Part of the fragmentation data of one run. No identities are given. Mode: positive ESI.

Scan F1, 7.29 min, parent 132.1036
M/Z:
132.1040; 86.0976; 110.0216; 115.9667; 111.0201; 101.0149; 118.9634; 113.0166; 113.9614; 114.0735
I(rel):
1000; 760; 98; 96; 82; 80; 80; 79; 75; 73

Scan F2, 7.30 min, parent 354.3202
M/Z:
354.3203; 313.3107; 113.0821; 317.2674; 177.1228; 195.1000; 101.0460; 161.1152; 331.3047; 147.1070
I(rel):
1000; 588; 393; 365; 327; 327; 318; 308; 308; 303

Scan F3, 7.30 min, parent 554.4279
M/Z:
242.2838; 337.1092; 358.0839; 551.6321; 289.1071; 149.0567; 209.1148; 233.0774; 342.9783; 417.2341
I(rel):
1000; 723; 393; 377; 340; 335; 330; 325; 314; 298

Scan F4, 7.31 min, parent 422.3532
M/Z:
180.9933; 337.1059; 195.1222; 181.2017; 378.3443; 171.1371; 261.1652; 338.1141; 233.0804; 235.1030
I(rel):
1000; 991; 627; 563; 527; 509; 500; 500; 482; 473

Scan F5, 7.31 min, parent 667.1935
M/Z:
337.1055; 353.0814; 338.1068; 354.0848; 351.1774; 186.1235; 133.0883; 664.9550; 302.0349; 357.7680
I(rel):
1000; 806; 374; 314; 221; 209; 192; 184; 179; 174

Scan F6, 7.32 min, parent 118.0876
M/Z:
118.0882; 74.9400; 115.9667
I(rel):
1000; 156; 136

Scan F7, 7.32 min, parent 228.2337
M/Z:
228.2331; 149.0608; 151.1161; 163.0969; 215.9860; 105.0307; 175.1521; 124.0999; 212.1180; 116.1101
I(rel):
1000; 200; 182; 130; 130; 126; 124; 116; 116; 112

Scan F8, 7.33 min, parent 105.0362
M/Z:
105.0367; 81.0159
I(rel):
1000; 262

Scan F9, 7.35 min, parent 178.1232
M/Z:
178.1241; 118.9439; 163.1172; 119.0506; 91.0513; 133.1020; 159.0127; 153.9476
I(rel):
1000; 605; 483; 422; 340; 340; 150; 95

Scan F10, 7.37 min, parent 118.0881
M/Z:
118.0871; 93.9380; 96.0634
I(rel):
1000; 153; 14

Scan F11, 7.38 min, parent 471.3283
M/Z:
419.2332; 307.1086; 233.0857; 422.2023; 158.1490; 149.0590; 469.3031; 310.2218; 442.0022; 251.0510
I(rel):
1000; 871; 853; 642; 624; 596; 569; 550; 523; 514

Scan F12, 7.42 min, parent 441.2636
M/Z:
441.2645; 233.0791; 239.1500; 422.3502; 289.8550; 407.0571; 151.1000; 420.1755; 104.0393; 385.1857
I(rel):
1000; 535; 226; 189; 178; 178; 175; 172; 168; 145

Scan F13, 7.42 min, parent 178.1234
M/Z:
178.1250; 164.0887; 123.1254; 138.0670; 135.9264; 119.0504; 101.9513; 116.0011; 91.0533
I(rel):
1000; 315; 273; 259; 208; 194; 181; 181; 171

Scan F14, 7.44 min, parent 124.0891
M/Z:
124.0906; 116.9794
I(rel):
1000; 164

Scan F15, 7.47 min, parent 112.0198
M/Z:
100.0136; 97.0147; 110.0172; 98.0080; 101.0820
I(rel):
1000; 769; 752; 607; 162

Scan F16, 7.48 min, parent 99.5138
M/Z:
98.0119
I(rel):
1000

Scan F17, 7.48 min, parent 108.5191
M/Z:
98.5154; 95.5109; 97.5205
I(rel):
1000; 318; 264

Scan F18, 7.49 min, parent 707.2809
M/Z:
365.1391; 366.1429; 338.1070; 233.1139; 232.0438; 307.1208; 621.2456; 394.3279; 312.2948; 178.2013
I(rel):
1000; 390; 201; 189; 166; 144; 135; 131; 127; 123

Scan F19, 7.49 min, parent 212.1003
M/Z:
149.0617; 105.0373; 89.0668; 151.0657; 97.0930; 150.0645; 151.1145; 111.0808; 123.0437; 196.1009
I(rel):
1000; 471; 164; 161; 151; 141; 136; 107; 107; 104

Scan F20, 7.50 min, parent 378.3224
M/Z:
149.0640; 290.2034; 123.9405; 342.2389; 97.1106; 177.1150; 179.0885; 101.0620; 363.3167; 333.2993
I(rel):
1000; 894; 827; 827; 747; 720; 667; 600; 600; 560

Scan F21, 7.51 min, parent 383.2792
M/Z:
383.2746; 310.3092; 331.0237; 381.1228; 136.1209; 233.0499; 337.1094; 281.0819; 381.1718; 381.2961
I(rel):
1000; 431; 370; 370; 326; 298; 265; 232; 232; 232

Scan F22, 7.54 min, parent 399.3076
M/Z:
399.3116; 149.0615; 325.0833; 185.1376; 199.0738; 171.1266; 341.1877; 381.3429; 255.1638; 338.1068
I(rel):
1000; 314; 295; 286; 273; 268; 255; 245; 241; 232

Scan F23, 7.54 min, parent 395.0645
M/Z:
337.1021; 109.0661; 393.2176; 379.2767; 311.1820; 271.0158; 195.1305; 223.1374; 111.1184; 254.0504
I(rel):
1000; 387; 375; 369; 351; 339; 310; 310; 303; 303

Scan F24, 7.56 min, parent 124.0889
M/Z:
124.0889; 121.0235
I(rel):
1000; 139

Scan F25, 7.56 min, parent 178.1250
M/Z:
178.1236; 97.9922; 142.0923; 101.0960; 132.0493; 154.9408; 132.0836; 153.9453
I(rel):
1000; 171; 143; 133; 131; 129; 112; 49

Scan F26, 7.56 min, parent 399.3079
M/Z:
399.3077; 86.1017; 337.0990; 85.0552; 268.0951; 354.1604; 378.2944; 334.9928; 215.0203; 234.1532
I(rel):
1000; 280; 280; 246; 224; 211; 207; 198; 181; 177

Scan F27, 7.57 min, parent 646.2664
M/Z:
337.1076; 149.0623; 150.0655; 315.1278; 337.1416; 337.0260; 316.1239; 334.1711; 166.1372; 338.1102
I(rel):
1000; 623; 419; 400; 370; 309; 306; 249; 226; 223

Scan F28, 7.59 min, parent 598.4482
M/Z:
283.1548; 458.8267; 186.1264; 389.0681; 115.1100; 393.1763; 284.1770; 368.2211; 337.1282; 437.2057
I(rel):
1000; 540; 503; 503; 489; 460; 446; 425; 381; 381

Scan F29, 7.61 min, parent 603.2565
M/Z:
365.1348; 338.1100; 186.1263; 337.1054; 383.0104; 354.0706; 319.2571; 261.1078; 289.1445; 184.0925
I(rel):
1000; 390; 340; 285; 285; 275; 270; 265; 265; 260

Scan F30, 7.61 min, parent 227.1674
M/Z:
105.0357; 149.0648; 211.0939; 150.0632; 212.1413; 99.0814; 181.0467; 127.1097; 145.9593; 209.1581
I(rel):
1000; 672; 494; 300; 243; 239; 235; 223; 211; 202

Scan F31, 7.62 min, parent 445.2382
M/Z:
445.2337; 132.0995; 233.0745; 443.3343; 234.0817; 261.1107; 399.2340; 186.9489; 149.0592; 173.1010
I(rel):
1000; 733; 582; 568; 363; 356; 356; 349; 336; 308

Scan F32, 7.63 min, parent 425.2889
M/Z:
425.2847; 180.9930; 252.1246; 219.1732; 415.2428; 423.2562; 226.9455; 253.1325; 152.9971; 233.1745
I(rel):
1000; 412; 282; 278; 278; 278; 264; 264; 250; 250

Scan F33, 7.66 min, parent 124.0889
M/Z:
124.0888; 124.0556; 123.0827; 123.1230
I(rel):
1000; 392; 241; 236

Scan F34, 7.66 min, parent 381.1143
M/Z:
207.1303; 116.0523; 167.1095; 379.1799; 115.1290; 379.3270; 216.8428; 133.0837; 291.8513; 323.9947
I(rel):
1000; 910; 895; 880; 866; 866; 851; 821; 791; 791

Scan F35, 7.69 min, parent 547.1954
M/Z:
337.1065; 338.1118; 233.0824; 234.0932; 233.1111; 294.9332
I(rel):
1000; 186; 141; 60; 47; 41

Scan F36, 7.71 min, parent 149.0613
M/Z:
149.0615; 105.0347; 116.9728; 106.0408
I(rel):
1000; 184; 62; 59

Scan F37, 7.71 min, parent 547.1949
M/Z:
337.1073; 233.0816; 338.1096; 87.0471; 338.1680; 164.9222; 140.9476; 291.1930; 333.1178; 176.1375
I(rel):
1000; 268; 230; 105; 58; 55; 50; 50; 48; 47

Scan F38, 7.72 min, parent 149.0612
M/Z:
149.0613; 105.0346; 116.9742; 117.9617; 121.0693; 146.9141; 80.9462; 118.9743; 126.1098
I(rel):
1000; 328; 110; 84; 69; 69; 57; 52; 32

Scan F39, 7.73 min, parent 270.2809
M/Z:
270.2789; 250.1651; 255.1384; 252.1593; 211.1636; 109.1034; 140.9995; 131.0983; 205.0813; 233.1927
I(rel):
1000; 184; 176; 168; 163; 158; 158; 153; 150; 145

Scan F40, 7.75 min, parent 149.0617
M/Z:
149.0623; 105.0344; 106.0362; 91.0551; 87.9857; 98.9568; 80.9176; 105.9825; 94.0286
I(rel):
1000; 325; 93; 86; 63; 63; 42; 31; 25

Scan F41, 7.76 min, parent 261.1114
M/Z:
261.1116; 124.0889; 184.1006; 118.9744; 245.2254; 183.1093; 259.2030; 205.1299; 225.1554; 175.0838
I(rel):
1000; 129; 115; 95; 88; 84; 84; 82; 77; 72

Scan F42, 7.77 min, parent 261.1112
M/Z:
261.1118; 163.1451; 241.8624; 169.1586; 227.1341; 243.1192; 208.9567; 220.7977; 198.8803; 164.1012
I(rel):
1000; 152; 152; 145; 121; 114; 96; 96; 80; 16

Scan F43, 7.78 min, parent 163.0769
M/Z:
105.0351; 163.0759; 145.9495; 128.0729; 143.9607
I(rel):
1000; 793; 267; 121; 113

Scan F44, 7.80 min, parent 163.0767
M/Z:
163.0775; 105.0376; 143.9607; 149.9706; 106.0357; 119.0458
I(rel):
1000; 855; 325; 273; 258; 119

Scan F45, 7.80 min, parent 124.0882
M/Z:
124.0892; 112.0570
I(rel):
1000; 214

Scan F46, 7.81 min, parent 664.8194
M/Z:
175.1324; 337.1050; 233.1797; 338.1098; 541.4009; 99.0873; 118.0977; 108.0875; 291.7189; 643.0857
I(rel):
1000; 959; 775; 571; 544; 524; 517; 510; 476; 469

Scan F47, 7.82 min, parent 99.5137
M/Z:
88.0103; 98.0078; 86.0811
I(rel):
1000; 860; 70

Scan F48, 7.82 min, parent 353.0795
M/Z:
331.3017; 353.0787; 249.1945; 101.0619; 351.2079; 349.3060; 95.0181; 332.3055; 351.2761; 79.0226
I(rel):
1000; 683; 603; 571; 500; 492; 444; 437; 437; 428

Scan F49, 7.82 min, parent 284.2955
M/Z:
284.2968; 247.2399; 229.1999; 267.0575; 261.2454; 205.1809; 241.1550; 97.0655; 249.1410; 168.0977
I(rel):
1000; 69; 64; 59; 58; 57; 55; 54; 54; 53

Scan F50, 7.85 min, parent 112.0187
M/Z:
100.5133; 108.5192; 99.5121; 109.5171; 101.5111; 101.0679; 91.5089; 105.0411; 108.9249; 99.5806
I(rel):
1000; 931; 654; 354; 313; 236; 228; 191; 130; 41

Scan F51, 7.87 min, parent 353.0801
M/Z:
331.3072; 353.0760; 313.2901; 351.2185; 113.0779; 147.0925; 162.0627; 139.1502; 236.8832; 305.1729
I(rel):
1000; 665; 660; 609; 355; 350; 340; 315; 310; 310

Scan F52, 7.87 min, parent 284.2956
M/Z:
284.2967; 185.1538; 209.1608; 266.1292; 187.1744; 251.2100; 97.1052; 218.8731; 266.2557; 223.1285
I(rel):
1000; 388; 324; 315; 311; 279; 256; 242; 237; 219

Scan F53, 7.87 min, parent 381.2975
M/Z:
381.2996; 368.1558; 226.2213; 195.1221; 232.0678; 123.1164; 379.1992; 105.0330; 311.1819; 197.0093
I(rel):
1000; 274; 228; 224; 205; 194; 190; 182; 182; 171

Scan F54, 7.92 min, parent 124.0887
M/Z:
124.0900; 85.8858; 83.0613
I(rel):
1000; 241; 219

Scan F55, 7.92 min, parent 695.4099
M/Z:
337.1055; 338.1084; 366.1410; 692.7718; 206.1445; 353.1134; 381.1154; 363.9382; 186.1289; 337.1511
I(rel):
1000; 476; 231; 214; 211; 211; 208; 205; 197; 188

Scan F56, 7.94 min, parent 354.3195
M/Z:
331.3008; 354.3149; 85.1009; 314.2895; 102.0455; 145.1102; 77.0052; 210.0990; 313.2901; 95.0161
I(rel):
1000; 649; 579; 443; 351; 324; 307; 298; 298; 272

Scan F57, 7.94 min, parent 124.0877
M/Z:
124.0879; 124.0390; 123.0910; 123.9626; 123.9958; 123.1208; 124.1131; 123.8807
I(rel):
1000; 227; 141; 115; 100; 98; 93; 53

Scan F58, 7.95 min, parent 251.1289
M/Z:
251.1289; 81.0768; 221.0873; 138.0667; 143.0320; 205.1667; 206.0103; 235.2065; 165.1622; 227.8657
I(rel):
1000; 484; 416; 385; 317; 292; 286; 280; 273; 273

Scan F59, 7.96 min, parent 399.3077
M/Z:
399.3083; 121.1086; 142.1419; 261.1233; 397.3888; 133.1111; 172.9857; 353.2290; 86.0959; 397.2882
I(rel):
1000; 260; 249; 231; 228; 217; 206; 199; 196; 196

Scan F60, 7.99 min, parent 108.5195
M/Z:
98.5104; 97.5126
I(rel):
1000; 923

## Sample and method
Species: Homo sapiens
Instrument: maXis
Preparation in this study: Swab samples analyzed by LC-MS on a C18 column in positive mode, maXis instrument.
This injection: method: C18 column, positive mode, maXis; material: surfboard swab
Dataset: Surferbiome London
Tags: surferbiome, american gut
Accession: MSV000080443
